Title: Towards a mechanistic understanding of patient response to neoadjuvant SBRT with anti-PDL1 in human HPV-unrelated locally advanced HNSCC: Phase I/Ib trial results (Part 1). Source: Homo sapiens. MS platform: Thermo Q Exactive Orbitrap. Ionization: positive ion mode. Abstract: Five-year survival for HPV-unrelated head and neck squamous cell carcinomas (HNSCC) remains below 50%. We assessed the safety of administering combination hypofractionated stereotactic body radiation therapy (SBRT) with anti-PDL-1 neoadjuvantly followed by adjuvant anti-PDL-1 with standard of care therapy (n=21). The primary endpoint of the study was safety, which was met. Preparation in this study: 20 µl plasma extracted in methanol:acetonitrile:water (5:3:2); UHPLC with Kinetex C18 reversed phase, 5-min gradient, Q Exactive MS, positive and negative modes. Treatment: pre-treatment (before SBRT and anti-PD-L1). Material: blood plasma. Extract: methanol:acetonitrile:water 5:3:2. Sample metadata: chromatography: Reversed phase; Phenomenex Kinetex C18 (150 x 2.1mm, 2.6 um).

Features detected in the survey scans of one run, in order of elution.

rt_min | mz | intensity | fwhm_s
1.33 | 148.097 | 2.4e4 | 9
1.35 | 201.148 | 2.4e4 | 15
1.35 | 82.538 | 2.0e5 | 49
1.35 | 75.056 | 1.9e5 | 62
1.36 | 114.972 | 7.5e4 | 44
1.36 | 71.030 | 2.2e4 | 2
1.37 | 95.086 | 6.4e4 | 65
1.37 | 137.096 | 4.0e4 | 55
1.37 | 121.101 | 3.5e4 | 50
1.37 | 241.179 | 2.9e4 | 27
1.37 | 230.982 | 2.8e4 | 4
1.37 | 256.235 | 2.6e4 | 3
1.37 | 429.088 | 2.3e4 | 3
1.39 | 100.033 | 3.4e4 | 37
1.39 | 447.099 | 2.5e4 | 11
1.39 | 281.247 | 2.5e4 | 3
1.39 | 193.122 | 2.3e4 | 3
1.39 | 200.092 | 2.2e4 | 9
1.39 | 243.195 | 2.1e4 | 6
1.40 | 181.988 | 3.2e4 | 14
1.40 | 113.096 | 2.8e4 | 25
1.40 | 183.086 | 2.2e4 | 3
1.40 | 99.513 | 6.8e4 | 43
1.40 | 102.971 | 4.9e4 | 46
1.40 | 179.107 | 2.7e4 | 9
1.40 | 115.070 | 2.6e4 | 14
1.40 | 71.050 | 2.6e4 | 14
1.40 | 150.055 | 2.6e4 | 2
1.40 | 284.266 | 2.4e4 | 5
1.40 | 204.967 | 2.3e4 | 2
1.40 | 188.092 | 2.3e4 | 6
1.40 | 305.179 | 2.2e4 | 2
1.41 | 88.024 | 1.8e5 | 41
1.41 | 69.034 | 3.9e4 | 56
1.41 | 611.164 | 2.7e4 | 8
1.42 | 81.071 | 4.8e4 | 55
1.43 | 83.038 | 3.0e4 | 34
1.44 | 168.055 | 3.0e4 | 14
1.44 | 150.077 | 2.6e4 | 3
1.44 | 137.132 | 2.4e4 | 5
1.44 | 79.019 | 2.2e5 | 46
1.44 | 167.055 | 2.2e5 | 58
1.44 | 98.513 | 1.6e5 | 51
1.44 | 186.956 | 1.3e5 | 35
1.44 | 149.045 | 1.2e5 | 64
1.44 | 221.051 | 1.1e5 | 13
1.44 | 139.982 | 1.1e5 | 26
1.44 | 155.107 | 1.0e5 | 66
1.44 | 159.969 | 9.1e4 | 46
1.44 | 225.185 | 3.3e4 | 41
1.44 | 156.966 | 2.6e4 | 6
1.44 | 145.040 | 2.1e4 | 6
1.45 | 113.964 | 2.2e5 | 50
1.45 | 141.959 | 1.2e5 | 46
1.45 | 141.091 | 8.5e4 | 66
1.45 | 130.967 | 5.9e4 | 35
1.45 | 123.117 | 4.1e4 | 63
1.45 | 297.019 | 3.7e4 | 6
1.45 | 276.004 | 3.7e4 | 16
1.45 | 168.016 | 3.2e4 | 3
1.45 | 141.983 | 2.9e4 | 2
1.45 | 189.959 | 2.9e4 | 3
1.45 | 109.522 | 2.7e4 | 9
1.45 | 112.062 | 2.7e4 | 5
1.45 | 98.014 | 2.6e4 | 9
1.45 | 269.107 | 2.4e4 | 12
1.45 | 162.998 | 2.4e4 | 4
1.46 | 286.008 | 3.1e4 | 6
1.46 | 100.025 | 6.0e4 | 47
1.46 | 116.002 | 2.9e4 | 4
1.47 | 89.072 | 2.3e4 | 6
1.48 | 357.066 | 3.2e4 | 29
1.48 | 147.065 | 3.1e4 | 19
1.48 | 83.050 | 3.8e4 | 59
1.48 | 200.201 | 2.9e4 | 22
1.48 | 182.058 | 2.5e4 | 16
1.49 | 117.055 | 9.4e4 | 61
1.49 | 325.977 | 3.8e4 | 13
1.49 | 196.097 | 2.6e4 | 3
1.49 | 266.138 | 2.4e4 | 2
1.49 | 130.159 | 2.4e4 | 2
1.49 | 71.050 | 2.4e4 | 6
1.49 | 263.087 | 1.7e5 | 14
1.49 | 367.991 | 1.7e5 | 23
1.49 | 283.263 | 1.3e5 | 66
1.49 | 323.980 | 1.1e5 | 11
1.49 | 109.102 | 1.0e5 | 66
1.49 | 702.213 | 9.8e4 | 58
1.49 | 298.081 | 8.5e4 | 65
1.49 | 280.162 | 6.6e4 | 42
1.49 | 261.039 | 5.2e4 | 14
1.49 | 299.258 | 4.1e4 | 56
1.49 | 235.133 | 4.0e4 | 50
1.49 | 216.048 | 4.0e4 | 12
1.49 | 544.071 | 3.7e4 | 12
1.49 | 221.117 | 3.6e4 | 31
1.49 | 133.101 | 3.4e4 | 15
1.49 | 279.056 | 3.0e4 | 4
1.49 | 174.128 | 2.9e4 | 25
1.49 | 686.178 | 2.9e4 | 14
1.49 | 382.989 | 2.7e4 | 10
1.49 | 227.022 | 2.7e4 | 4
1.49 | 159.101 | 2.4e4 | 3
1.50 | 629.195 | 2.4e5 | 58
1.50 | 224.063 | 1.6e5 | 68
1.50 | 99.056 | 1.4e5 | 65
1.50 | 464.131 | 1.3e5 | 66
1.50 | 244.014 | 1.3e5 | 15
1.50 | 383.982 | 9.5e4 | 7
1.50 | 631.192 | 6.5e4 | 28
1.50 | 220.118 | 6.3e4 | 16
1.50 | 171.101 | 5.1e4 | 63
1.50 | 185.154 | 3.9e4 | 61
1.50 | 359.028 | 3.5e4 | 18
1.50 | 141.065 | 3.3e4 | 4
1.50 | 595.135 | 3.1e4 | 32
1.50 | 227.164 | 3.1e4 | 19
1.50 | 237.221 | 3.0e4 | 24
1.50 | 180.086 | 2.8e4 | 17
1.50 | 121.040 | 2.8e4 | 15
1.50 | 73.029 | 2.7e4 | 15
1.50 | 331.284 | 2.7e4 | 3
1.50 | 109.065 | 2.7e4 | 12
1.50 | 256.060 | 2.5e4 | 8
1.50 | 133.050 | 2.4e4 | 12
1.50 | 227.102 | 2.4e4 | 3
1.51 | 127.075 | 7.2e4 | 3
1.51 | 169.122 | 6.1e4 | 64
1.51 | 207.033 | 3.4e4 | 36
1.51 | 172.169 | 2.8e4 | 12
1.51 | 89.507 | 3.5e4 | 29
1.51 | 253.216 | 3.0e4 | 26
1.53 | 147.056 | 9.3e4 | 63
1.53 | 180.102 | 3.6e4 | 8
1.53 | 147.113 | 2.0e4 | 3
1.54 | 99.045 | 1.6e5 | 67
1.54 | 215.042 | 4.7e4 | 5
1.54 | 172.206 | 3.5e4 | 7
1.54 | 109.029 | 3.0e4 | 2
1.54 | 89.072 | 2.6e4 | 3
1.54 | 107.086 | 2.2e4 | 1
1.54 | 153.055 | 3.2e4 | 54
1.54 | 215.164 | 2.9e4 | 11
1.54 | 137.071 | 2.7e4 | 3
1.55 | 150.091 | 2.6e4 | 5
1.56 | 94.066 | 2.4e4 | 4
1.56 | 144.982 | 3.9e4 | 8
1.56 | 225.185 | 2.7e4 | 2
1.56 | 73.029 | 2.3e4 | 2
1.57 | 522.089 | 2.5e5 | 16
1.57 | 329.030 | 1.9e5 | 20
1.57 | 178.084 | 1.7e5 | 20
1.57 | 464.083 | 9.2e4 | 13
1.57 | 306.014 | 5.0e4 | 14
1.57 | 305.030 | 4.0e4 | 15
1.57 | 141.065 | 3.8e4 | 5
1.57 | 170.117 | 3.5e4 | 61
1.57 | 181.988 | 2.8e4 | 3
1.57 | 130.159 | 2.6e4 | 2
1.57 | 128.082 | 2.5e4 | 4
1.57 | 115.070 | 2.4e4 | 2
1.57 | 152.036 | 2.3e4 | 4
1.57 | 227.064 | 6.4e4 | 19
1.57 | 103.059 | 6.3e4 | 17
1.57 | 128.042 | 5.2e4 | 62
1.57 | 209.053 | 3.6e4 | 5
1.57 | 113.024 | 3.2e4 | 35
1.57 | 116.002 | 3.2e4 | 4
1.57 | 658.223 | 3.1e4 | 2
1.57 | 129.074 | 2.6e4 | 6
1.57 | 164.067 | 2.6e4 | 5
1.57 | 207.086 | 2.4e4 | 5
1.58 | 211.133 | 2.5e4 | 17
1.58 | 127.075 | 8.2e4 | 7
1.58 | 253.216 | 3.1e4 | 2
1.59 | 175.774 | 3.6e4 | 4
1.59 | 178.414 | 3.2e4 | 6
1.59 | 209.153 | 3.2e4 | 54
1.59 | 141.051 | 2.9e4 | 7
1.59 | 350.015 | 2.5e4 | 3
1.60 | 289.006 | 3.5e4 | 14
1.60 | 130.077 | 3.4e4 | 6
1.60 | 166.050 | 3.0e4 | 12
1.60 | 110.072 | 2.9e4 | 6
1.60 | 94.066 | 2.8e4 | 2
1.60 | 137.071 | 3.0e4 | 3
1.61 | 103.039 | 1.0e5 | 55
1.61 | 217.105 | 3.8e4 | 5
1.61 | 83.038 | 2.8e4 | 2
1.61 | 185.081 | 2.5e4 | 7
1.61 | 135.048 | 2.4e4 | 4
1.61 | 98.014 | 2.7e4 | 5
1.61 | 132.085 | 2.5e4 | 5
1.62 | 667.175 | 3.3e4 | 2
1.62 | 668.175 | 3.0e4 | 2
1.62 | 181.988 | 2.5e4 | 4
1.63 | 331.044 | 2.7e5 | 13
1.63 | 469.177 | 2.3e5 | 13
1.63 | 206.085 | 1.5e5 | 14
1.63 | 225.060 | 1.2e5 | 66
